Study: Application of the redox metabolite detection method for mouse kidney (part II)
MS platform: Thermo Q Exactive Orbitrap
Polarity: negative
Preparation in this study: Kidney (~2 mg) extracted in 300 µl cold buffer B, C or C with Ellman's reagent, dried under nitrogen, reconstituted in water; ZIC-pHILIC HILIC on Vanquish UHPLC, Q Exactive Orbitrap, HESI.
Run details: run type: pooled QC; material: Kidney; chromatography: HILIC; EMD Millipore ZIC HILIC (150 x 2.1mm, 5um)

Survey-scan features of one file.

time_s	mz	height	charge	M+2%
317	191.108	8.7e4	-	-
317	294.135	8.1e4	-	-
317	127.076	7.9e4	-	-
317	372.971	6.4e4	-	-
317	225.962	6.3e4	-	-
317	269.125	5.9e4	-	-
317	596.950	5.1e4	-	-
317	287.990	4.9e4	-	-
317	227.129	4.8e4	-	-
319	197.006	4.2e5	-	-
319	186.046	3.8e5	-	-
319	212.980	1.5e5	-	-
319	239.140	1.2e5	-	-
319	89.002	1.0e5	-	-
319	309.026	1.0e5	-	-
319	276.932	9.5e4	-	-
319	219.014	8.7e4	-	-
319	401.012	8.1e4	-	-
319	280.207	6.1e4	-	-
319	99.045	5.9e4	-	-
319	318.944	4.8e4	-	-
320	220.009	2.6e5	1	-
320	258.921	1.7e5	-	-
320	294.179	1.3e5	-	-
320	235.082	1.1e5	-	-
320	245.047	9.7e4	-	-
320	179.989	8.6e4	-	-
320	115.021	7.8e4	-	-
320	262.977	7.2e4	-	-
320	175.018	5.4e4	-	-
320	361.075	4.9e4	-	-
320	331.008	4.8e4	-	-
320	221.118	4.8e4	-	-
322	198.954	1.2e5	-	-
322	146.046	1.2e5	-	-
322	298.914	8.2e4	-	-
322	110.025	7.7e4	-	-
322	127.040	6.7e4	-	-
322	92.022	6.6e4	-	-
322	163.113	6.5e4	-	-
322	94.993	5.8e4	-	-
322	292.192	5.2e4	-	-
322	454.318	4.9e4	-	-
322	170.082	4.7e4	-	-
323	167.005	2.0e5	-	-
323	236.998	1.1e5	-	-
323	302.970	9.4e4	-	-
323	194.082	9.4e4	-	-
323	277.144	5.3e4	-	-
325	194.046	5.4e5	1	-
325	160.949	1.1e5	-	-
325	200.174	1.1e5	-	-
325	156.943	7.4e4	-	-
325	238.870	5.5e4	-	-
325	120.999	5.3e4	-	-
326	458.903	6.6e4	-	-
326	74.991	6.2e4	-	-
326	159.066	5.0e4	-	-
326	763.565	4.8e4	-	-
328	99.008	9.1e4	-	-
328	116.080	6.3e4	-	-
329	187.061	4.8e4	-	-
329	225.150	4.8e4	-	-
330	366.987	4.3e5	-	-
331	230.010	3.0e5	-	-
331	123.999	1.7e5	-	-
331	182.989	1.4e5	-	-
331	204.913	1.2e5	-	-
331	228.932	1.0e5	-	-
331	197.030	9.6e4	-	-
331	206.950	8.1e4	-	-
331	156.943	7.9e4	-	-
331	321.001	7.4e4	-	-
331	394.944	7.3e4	-	-
331	244.906	7.1e4	-	-
331	125.900	6.9e4	-	-
331	143.035	6.5e4	-	-
331	159.030	6.3e4	-	-
331	149.945	4.9e4	-	-
331	266.151	4.8e4	-	-
331	399.236	4.7e4	-	-
332	386.973	1.4e5	1	-
332	155.002	3.4e5	-	-
332	103.015	2.9e5	-	-
332	161.046	2.1e5	-	-
332	146.966	1.2e5	-	-
332	165.997	1.2e5	-	-
332	269.125	7.1e4	-	-
332	169.123	6.4e4	-	-
333	275.996	1.3e5	1	-
334	188.939	2.1e5	-	-
334	152.002	1.8e5	-	-
334	241.020	1.6e5	-	-
334	254.096	1.5e5	-	-
334	113.024	1.4e5	-	-
334	215.054	1.1e5	-	-
334	235.953	9.5e4	-	-
334	253.038	9.4e4	-	-
334	265.025	8.0e4	-	-
334	224.011	7.1e4	-	-
334	367.990	7.0e4	-	-
334	149.995	6.4e4	-	-
334	257.089	6.2e4	-	-
334	255.046	6.0e4	-	-
334	375.023	5.6e4	-	-
334	309.174	5.4e4	-	-
335	150.002	1.4e5	-	-
335	253.031	6.1e4	-	-
338	207.139	6.9e4	-	-
338	146.025	6.8e4	-	-
338	156.943	6.1e4	-	-
338	320.895	5.9e4	-	-
340	155.002	4.0e5	-	-
340	147.947	8.6e4	-	-
340	182.009	5.1e4	-	-
340	184.968	5.1e4	-	-
340	147.018	5.0e4	-	-
340	213.982	4.9e4	-	-
341	354.141	8.3e4	1	-
342	194.869	4.9e4	-	-
344	116.035	3.1e5	-	-
344	142.998	1.4e5	-	-
344	334.027	8.3e4	-	-
344	221.182	5.3e4	-	-
344	343.113	5.1e4	-	-
345	155.002	4.3e5	-	-
345	228.012	3.2e5	-	-
345	275.013	2.5e5	1	-
345	306.058	1.9e5	-	-
345	233.030	1.8e5	-	-
345	378.988	1.2e5	1	24
345	243.062	1.2e5	-	-
345	161.065	9.2e4	-	-
345	394.944	8.9e4	-	-
345	232.925	8.7e4	-	-
345	394.938	8.5e4	-	-
345	303.974	8.3e4	-	-
345	142.015	8.1e4	-	-
345	330.069	7.5e4	-	-
345	137.967	6.8e4	-	-
345	125.900	5.7e4	-	-
345	260.987	5.0e4	-	-
345	168.028	4.8e4	-	-
347	365.036	4.2e5	1	2
347	99.009	1.9e5	-	-
347	217.083	1.4e5	-	-
348	150.017	2.0e5	-	-
348	155.010	1.8e5	-	-
348	196.073	9.5e4	-	-
348	128.030	8.2e4	-	-
348	190.010	7.7e4	-	-
348	130.040	7.7e4	-	-
348	172.142	6.1e4	-	-
348	311.086	5.9e4	-	-
348	139.999	4.6e4	-	-
350	329.048	1.8e5	-	-
350	126.905	1.5e5	-	-
350	302.000	1.1e5	-	-
350	395.020	6.4e4	-	-
350	94.993	5.9e4	-	-
350	215.838	4.8e4	-	-
351	396.970	1.1e5	-	-
351	307.066	4.8e4	-	-
351	351.056	2.6e5	-	-
351	557.137	1.3e5	-	-
351	418.098	7.4e4	1	-
351	187.061	5.4e4	-	-
351	345.022	5.4e4	-	-
351	94.983	5.2e4	-	-
351	492.171	5.0e4	-	-
351	132.929	4.9e4	-	-
353	305.029	9.1e4	-	-
353	175.018	5.0e4	-	-
353	75.045	4.8e4	-	-
354	449.025	5.1e4	-	-
354	142.999	5.1e5	-	-
354	85.029	3.0e5	-	-
354	352.089	2.8e5	1	-
354	396.116	1.4e5	-	-
354	268.070	1.3e5	-	-
354	334.078	1.3e5	1	-
354	137.024	1.2e5	-	-
354	202.108	7.1e4	-	-
354	147.066	7.0e4	-	-
354	536.157	6.9e4	-	-
354	105.056	5.6e4	-	-
354	184.098	5.2e4	-	-
354	228.012	5.1e4	-	-
354	122.025	5.0e4	-	-
354	233.191	4.7e4	-	-
356	102.056	9.1e4	-	-
356	319.078	7.9e4	-	-
356	159.066	5.3e4	-	-
356	163.113	5.0e4	-	-
356	153.092	4.8e4	-	-
356	470.189	4.7e4	-	-
357	535.154	2.3e5	-	-
357	136.028	1.2e5	-	-
357	344.035	5.7e4	-	-
359	269.078	2.5e5	1	-
359	283.068	1.1e5	-	-
359	290.059	9.5e4	-	-
359	155.071	8.0e4	-	-
359	122.033	6.8e4	-	-
359	135.037	6.2e4	-	-
359	88.040	6.1e4	-	-
359	125.900	5.9e4	-	-
359	211.134	5.0e4	-	-
360	244.094	8.7e4	-	-
360	92.022	8.2e4	-	-
360	100.053	8.0e4	-	-
360	127.040	6.3e4	-	-
360	267.088	5.6e4	-	-
360	173.118	5.0e4	-	-
361	406.135	1.6e5	1	-
361	384.153	1.3e5	1	-
361	463.072	4.7e4	-	-
362	389.012	6.0e4	-	-
362	220.147	5.6e4	-	-
363	441.090	8.2e4	1	-
363	124.988	6.5e4	-	-
363	305.063	5.7e4	-	-
363	199.134	5.6e4	-	-
363	273.025	5.2e4	-	-
363	126.092	4.8e4	-	-
365	364.991	5.0e5	1	8
365	165.032	4.4e5	-	-
365	202.029	3.9e5	-	-
365	362.993	2.9e5	-	-
365	201.113	2.8e5	-	-
365	394.057	2.8e5	-	-
365	137.104	2.1e5	-	-
365	396.971	2.1e5	-	-
365	228.013	1.9e5	-	-
365	274.000	1.8e5	-	-
365	228.993	1.8e5	-	-
365	83.014	1.7e5	-	-
365	275.013	1.5e5	-	-
365	127.004	1.4e5	-	-
365	295.885	1.3e5	-	-
365	157.013	1.2e5	-	-
365	154.947	9.5e4	-	-
365	238.128	8.2e4	-	-
365	394.992	7.9e4	-	-
365	231.982	7.7e4	-	-
365	260.981	7.3e4	-	-
365	230.990	6.7e4	-	-
365	355.052	6.6e4	-	-
365	203.020	6.2e4	-	-
365	391.033	5.8e4	-	-
365	411.141	5.5e4	-	-
365	134.082	5.4e4	-	-
365	106.996	4.9e4	-	-
366	236.005	3.2e5	-	-
366	144.030	3.1e5	-	-
366	376.046	2.9e5	-	-
366	232.925	2.6e5	-	-
366	86.000	2.6e5	-	-
366	126.020	1.9e5	-	-
366	163.025	1.6e5	-	-
366	429.152	1.0e5	-	-
366	88.988	9.5e4	-	-
366	379.100	7.2e4	1	-
366	90.010	7.0e4	-	-
366	339.057	6.3e4	-	-
366	165.997	5.0e4	-	-
368	204.086	1.3e5	-	-
368	322.060	9.1e4	-	-
368	103.004	5.2e4	-	-
369	340.071	1.7e5	1	-
369	318.047	5.7e4	-	-
369	212.075	4.7e4	-	-
371	85.029	4.5e5	-	-
371	154.058	1.2e5	-	-
372	336.057	2.5e5	1	-
372	194.991	1.4e5	-	-
374	99.009	3.9e5	-	-
374	254.698	2.2e5	-	-
374	364.052	1.5e5	-	-
374	186.017	1.1e5	-	-
374	338.073	9.3e4	-	-
374	159.030	9.3e4	-	-
374	72.993	8.2e4	-	-
374	225.064	7.2e4	-	-
374	208.986	6.5e4	-	-
374	125.900	6.4e4	-	-
374	485.203	5.7e4	-	-
374	240.046	5.6e4	-	-
374	432.586	5.1e4	-	-
374	321.047	4.9e4	-	-
374	126.987	4.9e4	-	-
374	186.115	4.6e4	-	-
375	119.035	4.7e5	-	-
375	379.052	4.3e5	-	-
375	146.046	2.6e5	-	-
375	154.999	2.5e5	-	-
375	317.019	1.9e5	1	-
375	348.029	1.3e5	-	-
375	361.042	9.5e4	-	-
375	366.040	5.0e4	-	-
377	504.039	1.5e5	1	-
377	305.045	1.4e5	1	-
377	102.020	1.2e5	-	-
377	169.014	1.2e5	-	-
377	432.085	1.2e5	-	-
377	401.058	5.6e4	-	-
377	156.943	5.3e4	-	-
378	172.025	5.1e5	1	-
378	101.024	5.1e5	-	-
378	479.044	1.7e5	-	-
378	340.104	1.1e5	-	-
378	384.050	8.3e4	-	-
378	148.033	6.7e4	-	-
378	353.037	6.4e4	-	-
378	380.056	5.9e4	-	-
378	142.015	5.9e4	-	-
378	200.020	5.4e4	-	-
378	443.070	4.8e4	-	-
378	225.149	4.7e4	-	-
380	175.025	2.9e5	-	-
380	189.040	2.9e5	-	-
380	362.993	1.2e5	-	-
380	137.036	8.4e4	-	-
380	229.959	7.0e4	-	-
380	255.032	6.8e4	-	-
380	251.516	6.6e4	-	-
380	391.033	6.6e4	-	-
380	232.925	6.1e4	-	-
380	239.201	5.0e4	-	-
380	191.039	5.0e4	-	-
380	275.013	4.8e4	-	-
381	249.055	8.5e4	-	-
383	359.002	1.0e5	-	-
383	125.061	5.2e4	-	-
384	337.044	4.6e5	1	-
384	161.009	2.1e5	-	-
387	169.123	5.0e4	-	-
389	207.004	1.9e5	-	-
389	154.051	9.0e4	-	-
389	99.045	6.6e4	-	-
389	310.878	6.4e4	-	-
389	114.020	4.7e4	-	-
390	377.049	3.9e5	1	-
390	136.040	2.0e5	-	-
390	155.046	1.6e5	-	-
390	320.896	7.7e4	-	-
390	159.103	4.9e4	-	-
390	256.991	4.8e4	-	-
392	421.183	1.0e5	-	-
392	155.108	9.0e4	-	-
392	283.078	5.7e4	-	-
393	221.067	5.4e4	-	-
393	85.030	4.4e5	-	-
393	242.078	1.2e5	-	-
393	372.971	8.6e4	-	-
393	417.572	6.9e4	-	-
393	125.900	5.9e4	-	-
395	199.098	1.0e5	-	-
395	162.960	7.9e4	-	-
395	176.020	7.1e4	-	-
395	152.981	6.7e4	-	-
395	246.996	6.3e4	-	-
395	153.092	5.8e4	-	-
395	211.134	5.1e4	-	-
396	156.943	8.6e4	-	-
396	316.152	8.1e4	-	-
396	390.982	5.8e4	-	-
398	130.023	4.0e5	-	-
398	217.108	1.1e5	-	-
398	189.088	1.1e5	-	-
398	280.236	5.9e4	-	-
398	114.020	5.3e4	-	-
399	294.993	5.2e5	-	-
399	252.994	9.8e4	-	-
399	275.997	5.7e4	-	-
399	107.050	5.3e4	-	-
399	412.110	5.2e4	-	-
399	242.221	4.9e4	-	-
401	193.024	1.6e5	-	-
401	293.114	1.2e5	1	-
401	125.900	6.2e4	-	-
401	318.966	6.0e4	-	-
401	322.003	5.5e4	-	-
401	199.134	4.7e4	-	-
402	293.997	1.1e5	-	-
402	405.985	6.6e4	-	-
402	131.024	5.8e4	-	-
404	259.130	2.8e5	1	-
404	244.065	5.2e4	-	-
405	213.001	2.1e5	-	-
405	343.053	1.1e5	-	-
405	145.087	4.9e4	-	-
407	187.098	1.4e5	-	-
407	242.028	9.2e4	-	-
407	156.943	9.0e4	-	-
407	153.030	7.6e4	-	-
407	108.020	5.9e4	-	-
407	222.098	5.7e4	-	-
407	141.056	5.4e4	-	-
408	115.004	2.3e5	-	-
